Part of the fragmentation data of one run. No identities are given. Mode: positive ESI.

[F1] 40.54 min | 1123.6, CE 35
1065.6 = 100; 1066.6 = 60; 1105.6 = 26; 1067.7 = 17; 1106.7 = 16; 994.6 = 7

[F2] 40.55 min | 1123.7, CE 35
1065.6 = 100; 1066.6 = 60; 1105.7 = 23; 1067.6 = 19; 1106.7 = 13; 994.6 = 7; 1107.7 = 5; 995.6 = 5

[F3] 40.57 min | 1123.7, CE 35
1065.6 = 100; 1066.6 = 60; 1105.6 = 26; 1067.7 = 20; 1106.7 = 16; 994.6 = 8; 995.6 = 5; 1107.6 = 5; 1095.7 = 4

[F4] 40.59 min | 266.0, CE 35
249.1 = 100

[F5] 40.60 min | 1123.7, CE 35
1065.6 = 100; 1066.6 = 62; 1105.7 = 23; 1067.7 = 20; 1106.7 = 16; 994.5 = 6; 995.5 = 5; 1107.6 = 5; 1095.6 = 4

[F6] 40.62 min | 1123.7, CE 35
1065.6 = 100; 1066.7 = 65; 1105.6 = 25; 1067.6 = 20; 1106.7 = 16; 994.6 = 8; 1107.8 = 5; 995.6 = 5

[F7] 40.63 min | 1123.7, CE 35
1065.6 = 100; 1066.7 = 64; 1105.7 = 25; 1067.6 = 21; 1106.7 = 17; 994.6 = 8; 1107.7 = 5; 995.6 = 4

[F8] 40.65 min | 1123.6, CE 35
1065.6 = 100; 1066.6 = 59; 1105.7 = 22; 1067.7 = 16; 1106.6 = 15; 994.6 = 7; 1107.7 = 5; 995.6 = 4

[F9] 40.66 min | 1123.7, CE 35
1065.6 = 100; 1066.7 = 62; 1105.6 = 20; 1067.7 = 18; 1106.7 = 16; 994.6 = 7; 1107.6 = 5; 995.5 = 5; 1095.7 = 4

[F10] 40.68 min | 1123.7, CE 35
1065.7 = 100; 1066.6 = 56; 1105.7 = 23; 1067.7 = 19; 1106.6 = 15; 994.6 = 8; 1107.6 = 5; 995.6 = 5

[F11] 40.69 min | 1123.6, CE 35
1065.6 = 100; 1066.6 = 70; 1105.7 = 28; 1067.7 = 18; 1106.6 = 17; 994.6 = 6; 995.7 = 6; 1107.7 = 6

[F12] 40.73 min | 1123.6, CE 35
1065.6 = 100; 1066.6 = 63; 1105.6 = 25; 1067.8 = 18; 1106.6 = 15; 994.6 = 11; 1107.8 = 6; 1037.6 = 5

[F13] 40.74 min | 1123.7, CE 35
1065.6 = 100; 1066.6 = 63; 1105.7 = 25; 1067.7 = 22; 1106.7 = 16; 994.5 = 6; 1107.7 = 5; 1037.5 = 4

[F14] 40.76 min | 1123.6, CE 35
1065.6 = 100; 1066.6 = 63; 1105.6 = 23; 1067.7 = 18; 1106.7 = 17; 994.6 = 7; 1107.7 = 6

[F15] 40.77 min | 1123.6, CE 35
1065.7 = 100; 1066.6 = 59; 1105.7 = 25; 1067.7 = 17; 1106.6 = 14; 994.5 = 8; 1107.8 = 5; 995.6 = 5; 1037.7 = 4

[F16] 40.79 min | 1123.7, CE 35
1065.6 = 100; 1066.6 = 66; 1105.6 = 23; 1067.7 = 20; 1106.6 = 15; 994.5 = 8; 1107.7 = 6; 995.6 = 5

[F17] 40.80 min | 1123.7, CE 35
1065.7 = 100; 1066.6 = 57; 1105.6 = 20; 1067.6 = 20; 1106.7 = 18; 994.6 = 7; 1107.7 = 5

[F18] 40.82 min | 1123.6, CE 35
1065.6 = 100; 1066.6 = 64; 1105.7 = 23; 1067.6 = 18; 1106.7 = 15; 994.5 = 7; 1107.7 = 6; 995.5 = 4

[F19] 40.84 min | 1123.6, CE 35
1065.6 = 100; 1066.6 = 63; 1105.6 = 23; 1067.6 = 20; 1106.6 = 15; 994.6 = 7; 1107.6 = 6; 995.6 = 5

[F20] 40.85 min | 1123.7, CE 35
1065.7 = 100; 1066.6 = 65; 1105.7 = 24; 1067.7 = 20; 1106.7 = 16; 994.6 = 7; 1107.7 = 4

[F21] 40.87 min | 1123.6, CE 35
1065.6 = 100; 1066.7 = 62; 1105.6 = 23; 1067.6 = 20; 1106.7 = 15; 994.6 = 8; 1107.7 = 4

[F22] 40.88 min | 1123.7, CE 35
1065.6 = 100; 1066.6 = 62; 1105.6 = 23; 1067.7 = 21; 1106.6 = 16; 994.6 = 8; 1095.6 = 4; 1107.6 = 4

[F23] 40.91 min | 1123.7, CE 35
1065.7 = 100; 1066.6 = 64; 1105.7 = 24; 1067.6 = 20; 1106.7 = 14; 994.6 = 8; 1107.6 = 4; 995.6 = 4

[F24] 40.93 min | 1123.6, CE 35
1065.6 = 100; 1066.6 = 60; 1105.6 = 22; 1067.7 = 18; 1106.7 = 15; 994.5 = 8; 1107.8 = 5; 995.5 = 4

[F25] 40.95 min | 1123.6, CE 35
1065.6 = 100; 1066.6 = 66; 1105.6 = 21; 1106.7 = 17; 1067.6 = 17; 994.6 = 8; 995.6 = 5; 1107.6 = 4

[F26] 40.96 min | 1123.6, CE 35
1065.6 = 100; 1066.6 = 64; 1105.6 = 24; 1067.7 = 20; 1106.7 = 16; 994.6 = 8; 1107.7 = 6; 995.6 = 4; 1095.7 = 4

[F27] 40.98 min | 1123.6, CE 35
1065.7 = 100; 1066.7 = 63; 1105.6 = 23; 1067.7 = 18; 1106.7 = 14; 994.6 = 7; 1107.7 = 5

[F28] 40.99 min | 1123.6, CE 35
1065.6 = 100; 1066.6 = 59; 1105.6 = 24; 1106.6 = 17; 1067.7 = 17; 994.6 = 8; 1107.7 = 6

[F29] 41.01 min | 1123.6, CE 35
1065.6 = 100; 1066.6 = 56; 1105.6 = 22; 1106.6 = 18; 1067.7 = 17; 994.6 = 7; 1107.8 = 5; 1095.6 = 4

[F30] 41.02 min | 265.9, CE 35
249.1 = 100

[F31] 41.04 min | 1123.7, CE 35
1065.6 = 100; 1066.6 = 61; 1105.6 = 25; 1067.6 = 21; 1106.7 = 14; 994.6 = 8; 1107.7 = 6; 995.6 = 5

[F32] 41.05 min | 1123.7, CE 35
1065.6 = 100; 1066.6 = 60; 1105.7 = 23; 1067.6 = 18; 1106.6 = 15; 994.6 = 8; 995.6 = 5; 1107.7 = 5

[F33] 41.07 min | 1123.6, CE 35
1065.6 = 100; 1066.6 = 53; 1105.6 = 24; 1067.7 = 18; 1106.6 = 14; 994.6 = 9; 1107.7 = 6

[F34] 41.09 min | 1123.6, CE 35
1065.6 = 100; 1066.6 = 63; 1105.6 = 25; 1067.7 = 18; 1106.6 = 14; 994.6 = 7; 1107.7 = 5; 995.6 = 5

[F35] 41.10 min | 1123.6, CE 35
1065.7 = 100; 1066.6 = 64; 1105.6 = 24; 1067.7 = 17; 1106.7 = 16; 994.6 = 7; 1107.7 = 6; 995.6 = 5; 1037.6 = 4

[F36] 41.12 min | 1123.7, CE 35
1065.6 = 100; 1066.6 = 61; 1105.6 = 26; 1067.6 = 19; 1106.6 = 15; 994.7 = 8; 1107.8 = 4

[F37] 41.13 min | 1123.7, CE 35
1065.7 = 100; 1066.6 = 56; 1105.7 = 24; 1067.6 = 19; 1106.7 = 16; 994.5 = 8; 1107.7 = 6; 995.7 = 5

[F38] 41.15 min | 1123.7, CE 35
1065.6 = 100; 1066.7 = 65; 1105.6 = 21; 1067.6 = 16; 1106.7 = 16; 994.6 = 7; 1107.7 = 6; 995.6 = 5; 1095.7 = 4; 1037.7 = 4

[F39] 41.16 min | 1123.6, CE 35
1065.6 = 100; 1066.6 = 68; 1105.6 = 22; 1106.6 = 20; 1067.7 = 16; 994.5 = 6; 1107.7 = 5; 995.5 = 4

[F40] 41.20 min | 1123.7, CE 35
1065.6 = 100; 1066.6 = 61; 1105.7 = 22; 1067.7 = 19; 1106.7 = 17; 994.6 = 9; 995.7 = 5; 1107.6 = 5

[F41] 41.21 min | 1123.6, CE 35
1065.6 = 100; 1066.6 = 67; 1105.7 = 25; 1067.7 = 18; 1106.7 = 17; 994.7 = 6; 995.5 = 4

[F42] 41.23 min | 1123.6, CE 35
1065.6 = 100; 1066.7 = 62; 1105.6 = 23; 1067.6 = 16; 1106.7 = 15; 994.6 = 8; 1107.7 = 4

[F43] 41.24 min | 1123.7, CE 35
1065.6 = 100; 1066.6 = 57; 1067.6 = 22; 1105.6 = 21; 1106.7 = 15; 994.5 = 6; 1107.8 = 5; 995.6 = 5

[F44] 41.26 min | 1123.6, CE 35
1065.6 = 100; 1066.6 = 55; 1105.6 = 24; 1067.7 = 17; 1106.6 = 17; 994.6 = 8; 1107.8 = 5; 995.6 = 5

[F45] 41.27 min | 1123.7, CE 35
1065.6 = 100; 1066.6 = 59; 1105.6 = 26; 1067.6 = 20; 1106.6 = 15; 994.5 = 7; 995.6 = 5; 1107.7 = 5

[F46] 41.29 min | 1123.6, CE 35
1065.6 = 100; 1066.6 = 65; 1105.6 = 23; 1067.6 = 17; 1106.6 = 16; 994.6 = 7; 995.6 = 5; 1107.7 = 4

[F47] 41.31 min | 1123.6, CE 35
1065.6 = 100; 1066.6 = 62; 1105.6 = 22; 1067.7 = 18; 1106.6 = 16; 994.6 = 8; 1107.6 = 6

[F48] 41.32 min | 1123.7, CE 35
1065.6 = 100; 1066.6 = 64; 1105.6 = 25; 1067.6 = 19; 1106.6 = 15; 994.6 = 6; 1107.7 = 5; 995.6 = 4

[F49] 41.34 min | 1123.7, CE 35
1065.6 = 100; 1066.6 = 71; 1105.6 = 25; 1067.6 = 20; 1106.6 = 15; 994.5 = 7; 1107.7 = 7; 1095.7 = 5; 995.6 = 5; 1037.7 = 4

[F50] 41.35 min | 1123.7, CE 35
1065.6 = 100; 1066.6 = 63; 1067.7 = 22; 1105.7 = 20; 1106.7 = 14; 994.6 = 8; 995.6 = 4; 1107.8 = 4

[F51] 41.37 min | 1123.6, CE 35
1065.7 = 100; 1066.7 = 62; 1105.6 = 22; 1067.8 = 16; 1106.7 = 14; 994.6 = 6; 1107.7 = 6; 1037.7 = 4

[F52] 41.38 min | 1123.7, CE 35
1065.6 = 100; 1066.6 = 62; 1105.6 = 25; 1067.6 = 19; 1106.6 = 14; 994.6 = 7; 1107.7 = 5; 995.6 = 4

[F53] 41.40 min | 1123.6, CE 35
1065.6 = 100; 1066.6 = 63; 1105.7 = 26; 1067.7 = 18; 1106.7 = 14; 994.6 = 7; 1107.7 = 5; 995.6 = 4; 1037.7 = 4

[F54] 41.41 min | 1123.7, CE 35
1065.6 = 100; 1066.6 = 69; 1105.6 = 25; 1067.7 = 19; 1106.6 = 15; 994.6 = 8; 1107.6 = 6; 995.6 = 4; 1037.6 = 4

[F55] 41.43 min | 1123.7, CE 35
1065.6 = 100; 1066.6 = 56; 1105.7 = 23; 1067.7 = 22; 1106.7 = 16; 994.6 = 9; 1107.6 = 4

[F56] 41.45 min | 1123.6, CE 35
1065.7 = 100; 1066.6 = 62; 1105.7 = 25; 1067.7 = 22; 1106.7 = 18; 994.6 = 6; 1107.8 = 5; 1037.6 = 5; 995.6 = 4

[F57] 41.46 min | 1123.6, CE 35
1065.6 = 100; 1066.6 = 65; 1105.7 = 25; 1067.6 = 19; 1106.7 = 16; 994.6 = 10; 1107.6 = 7; 995.5 = 5; 1037.7 = 4; 1095.6 = 4

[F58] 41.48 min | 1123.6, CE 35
1065.6 = 100; 1066.6 = 58; 1105.7 = 24; 1067.6 = 21; 1106.7 = 15; 994.6 = 7; 995.6 = 5; 1107.7 = 5; 1095.7 = 5

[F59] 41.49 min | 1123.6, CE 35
1065.6 = 100; 1066.6 = 63; 1105.6 = 24; 1106.6 = 16; 1067.8 = 15; 994.6 = 8; 1037.7 = 5; 1107.7 = 5; 1095.6 = 4; 995.6 = 4

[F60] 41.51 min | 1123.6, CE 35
1065.6 = 100; 1066.7 = 64; 1105.7 = 25; 1067.8 = 19; 1106.7 = 18; 994.6 = 7; 1107.7 = 7; 995.7 = 5

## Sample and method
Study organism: Lotus japonicus
MS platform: LTQ-FT (Thermo Fisher Scientific)
Sample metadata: ecotype: MG-20; tissue: stem; organism: Lotus japonicus
Data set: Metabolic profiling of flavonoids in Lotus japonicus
